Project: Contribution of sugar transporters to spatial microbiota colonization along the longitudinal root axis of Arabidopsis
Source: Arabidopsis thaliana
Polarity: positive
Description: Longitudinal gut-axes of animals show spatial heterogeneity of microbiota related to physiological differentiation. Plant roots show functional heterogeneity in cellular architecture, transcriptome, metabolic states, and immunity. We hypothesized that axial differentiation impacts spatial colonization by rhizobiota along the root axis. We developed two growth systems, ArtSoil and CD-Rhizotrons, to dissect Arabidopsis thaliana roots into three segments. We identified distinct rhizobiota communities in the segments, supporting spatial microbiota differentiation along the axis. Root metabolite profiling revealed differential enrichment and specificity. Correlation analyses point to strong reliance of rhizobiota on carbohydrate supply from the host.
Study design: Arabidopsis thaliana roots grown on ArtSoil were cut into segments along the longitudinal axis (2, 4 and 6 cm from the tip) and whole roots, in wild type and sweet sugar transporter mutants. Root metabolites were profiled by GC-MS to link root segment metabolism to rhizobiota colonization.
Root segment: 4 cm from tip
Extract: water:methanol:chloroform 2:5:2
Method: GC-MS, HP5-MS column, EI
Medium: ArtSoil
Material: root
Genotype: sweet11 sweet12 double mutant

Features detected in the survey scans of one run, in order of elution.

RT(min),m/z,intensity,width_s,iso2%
23.52,243.1,2.0e3,2,-
23.52,344.1,2.0e3,3,-
23.52,132.0,1.8e3,4,-
23.52,110.0,1.6e3,3,-
23.52,469.4,1.6e3,2,-
23.52,101.0,1.5e3,7,-
23.52,284.0,1.5e3,5,-
23.52,141.0,1.4e3,5,-
23.52,212.1,1.4e3,1,-
23.52,240.1,1.4e3,3,-
23.52,162.0,1.3e3,2,-
23.52,172.0,1.3e3,2,-
23.52,245.1,1.3e3,2,-
23.52,196.0,1.3e3,3,-
23.52,484.4,1.0e4,2,17
23.52,131.0,7.0e3,3,-
23.52,379.3,4.8e3,2,10
23.52,213.1,4.5e3,2,-
23.52,161.1,4.4e3,2,-
23.52,173.1,3.5e3,2,-
23.52,271.1,2.6e3,3,-
23.52,211.0,2.6e3,3,-
23.52,372.3,2.2e3,2,-
23.52,227.1,1.9e3,2,-
23.52,94.0,1.6e3,3,-
23.52,151.0,1.6e3,5,-
23.52,214.1,1.6e3,2,-
23.52,295.1,1.3e3,2,-
23.52,354.3,2.6e3,2,-
23.52,106.0,1.5e3,4,-
23.52,98.0,1.5e3,4,-
23.53,156.0,2.3e3,13,-
23.53,203.0,1.5e3,7,-
23.67,320.1,1.6e3,2,-
23.67,262.0,1.4e3,2,-
23.67,232.0,3.9e3,3,-
23.67,305.1,1.8e3,3,-
23.67,161.0,1.6e3,4,-
23.67,363.1,1.5e3,2,-
23.67,233.0,1.4e3,2,-
